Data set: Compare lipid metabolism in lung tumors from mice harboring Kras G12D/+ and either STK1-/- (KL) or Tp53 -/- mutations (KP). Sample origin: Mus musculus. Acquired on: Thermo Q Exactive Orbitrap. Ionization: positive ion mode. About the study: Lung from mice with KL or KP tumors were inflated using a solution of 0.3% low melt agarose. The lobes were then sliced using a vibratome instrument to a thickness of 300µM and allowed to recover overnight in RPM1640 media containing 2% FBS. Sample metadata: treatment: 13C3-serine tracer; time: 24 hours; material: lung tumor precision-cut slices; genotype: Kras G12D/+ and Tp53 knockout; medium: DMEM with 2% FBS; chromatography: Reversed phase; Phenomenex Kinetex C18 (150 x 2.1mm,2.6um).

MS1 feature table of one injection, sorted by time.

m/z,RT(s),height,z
812.688,788,2.3e6,-
689.645,788,1.9e6,1
934.785,788,1.2e6,1
976.745,788,1.2e6,-
934.690,788,1.1e6,1
902.664,788,7.9e5,-
592.530,788,7.5e5,-
1232.003,788,7.0e5,1
666.580,789,7.1e6,1
768.590,789,4.0e6,1
572.526,789,3.2e6,1
668.534,789,2.1e6,-
931.773,789,1.9e6,1
927.733,789,1.5e6,-
851.711,789,8.8e5,-
832.665,789,8.3e5,-
792.568,789,7.5e5,-
648.630,789,7.0e5,-
822.638,789,6.1e6,1
689.512,789,3.6e6,1
957.868,789,2.2e6,-
799.607,789,2.0e6,-
857.712,789,1.3e6,-
840.709,789,1.2e6,-
699.554,789,7.9e5,-
649.519,790,2.4e6,1
948.734,790,2.0e6,1
1193.826,790,1.3e6,1
854.708,790,9.8e5,-
631.470,790,4.0e6,1
667.530,790,3.8e6,-
1208.004,790,1.7e6,1
932.837,790,1.6e6,-
804.626,790,1.5e6,1
1012.928,790,8.3e5,-
814.559,790,8.1e5,-
705.486,790,6.7e5,-
790.560,791,5.6e6,-
790.693,791,5.4e6,-
706.576,791,2.6e6,1
912.838,791,2.0e6,-
694.599,791,9.1e5,-
642.546,791,8.4e5,-
712.579,791,8.4e5,-
876.714,791,8.4e5,-
903.764,791,8.1e5,-
1122.775,791,3.0e6,1
821.651,791,2.0e6,1
1177.831,792,9.4e5,1
810.638,792,8.9e5,-
762.529,792,8.3e5,-
897.643,792,6.5e5,-
587.549,792,1.4e6,-
974.752,793,1.9e6,1
872.618,793,1.1e6,-
606.583,793,6.8e5,-
807.665,793,6.7e5,-
791.563,793,3.3e6,-
791.697,793,2.8e6,1
910.691,793,2.3e6,1
764.676,793,1.2e6,-
1342.903,793,7.1e5,-
914.665,794,3.0e6,1
878.663,794,1.6e6,1
589.556,794,9.5e5,-
934.813,794,9.4e5,1
865.765,794,7.0e5,-
673.592,794,6.6e5,-
896.639,794,1.1e6,-
873.620,794,9.2e5,-
561.525,794,8.0e5,-
518.369,794,6.9e5,-
939.821,794,6.6e5,-
960.735,795,2.1e6,1
802.573,795,2.0e6,1
681.486,795,9.9e5,-
625.519,795,7.8e6,1
665.512,795,6.8e6,1
620.598,795,2.5e6,1
695.574,795,1.1e6,1
902.759,795,1.1e6,-
819.695,795,9.5e5,-
1002.840,795,8.2e5,-
1098.774,795,6.7e5,-
698.255,796,3.9e6,1
818.701,796,8.5e5,-
796.740,796,7.7e5,-
664.624,796,6.6e6,1
710.572,796,4.8e6,1
901.726,796,3.1e6,-
622.614,796,1.9e6,-
605.606,796,1.8e6,-
666.546,796,9.1e5,-
886.805,796,7.8e5,-
874.726,796,7.2e5,-
877.725,796,6.6e5,-
848.616,797,6.7e6,1
598.541,797,3.1e6,1
1136.804,797,2.7e6,1
906.792,797,2.0e6,1
614.587,797,1.2e6,-
938.818,797,8.7e5,-
641.512,798,6.7e6,1
619.530,798,6.7e6,1
806.648,798,6.1e6,1
775.669,798,4.7e6,1
563.504,798,4.3e6,1
604.603,798,2.7e6,-
959.875,798,2.4e6,-
1277.356,798,1.4e6,1
961.882,798,1.1e6,-
887.746,798,9.8e5,-
1280.352,798,9.2e5,-
875.729,798,6.6e5,-
616.530,798,4.4e6,1
902.730,798,2.1e6,1
1074.774,798,2.0e6,1
582.582,798,1.4e6,1
608.527,798,1.4e6,-
632.598,798,1.2e6,1
606.610,798,1.1e6,-
623.617,798,1.1e6,1
847.642,798,1.0e6,-
724.697,798,8.9e5,-
746.625,798,7.7e5,-
871.715,798,6.8e5,-
918.705,799,7.8e5,-
540.535,799,7.4e5,-
716.522,799,6.7e5,-
686.572,799,7.6e6,1
782.608,799,6.7e6,1
1276.355,799,1.2e6,-
908.768,799,1.0e6,-
1004.847,799,9.5e5,-
826.571,799,7.4e5,-
860.758,799,7.0e5,-
719.614,800,2.0e6,1
846.639,800,1.8e6,-
745.622,800,1.5e6,-
1279.353,800,1.2e6,-
912.647,800,8.3e5,-
651.535,800,7.4e5,-
832.664,800,2.8e6,1
682.635,800,1.2e6,-
908.798,800,6.6e5,-
672.556,801,8.5e5,-
881.890,801,6.8e5,-
718.611,801,3.7e6,-
630.618,801,3.1e6,1
1574.331,801,2.7e6,1
850.669,801,1.9e6,1
801.686,802,3.3e6,1
648.630,802,2.2e6,1
868.668,802,2.0e6,-
749.590,802,1.2e6,-
669.545,802,1.1e6,1
771.638,802,7.7e6,1
828.648,802,1.2e6,1
830.607,802,9.4e5,-
1593.269,803,1.3e6,-
1587.316,803,8.5e5,1
833.157,803,7.8e5,-
818.640,803,8.0e5,-
552.572,803,7.7e5,1
851.641,804,2.5e6,1
748.588,804,2.2e6,-
1547.247,804,1.2e6,1
1648.345,804,1.0e6,1
799.640,804,9.3e5,-
792.567,804,7.0e5,-
1635.420,804,1.6e6,1
821.735,804,1.5e6,-
785.653,804,1.0e6,-
1625.349,804,9.7e5,-
1027.779,804,7.1e5,-
577.575,805,5.0e6,1
782.597,805,2.1e6,-
1594.272,805,1.8e6,1
1604.313,805,1.3e6,1
802.574,805,6.7e5,-
758.596,805,9.5e5,-
619.549,805,9.0e5,-
750.545,805,6.7e5,-
618.546,806,1.2e6,-
844.724,806,9.5e5,-
1026.776,806,1.2e6,-
1603.309,806,1.0e6,-
824.615,807,3.6e6,1
848.652,807,3.3e6,1
812.618,807,9.7e5,-
899.780,808,6.5e6,-
917.702,808,1.7e6,1
832.665,808,1.2e6,-
756.590,809,4.3e6,1
807.611,809,1.9e6,-
608.625,809,1.5e6,-
935.817,809,8.5e5,-
649.623,809,1.2e6,1
629.588,809,8.0e5,-
648.556,810,1.7e6,1
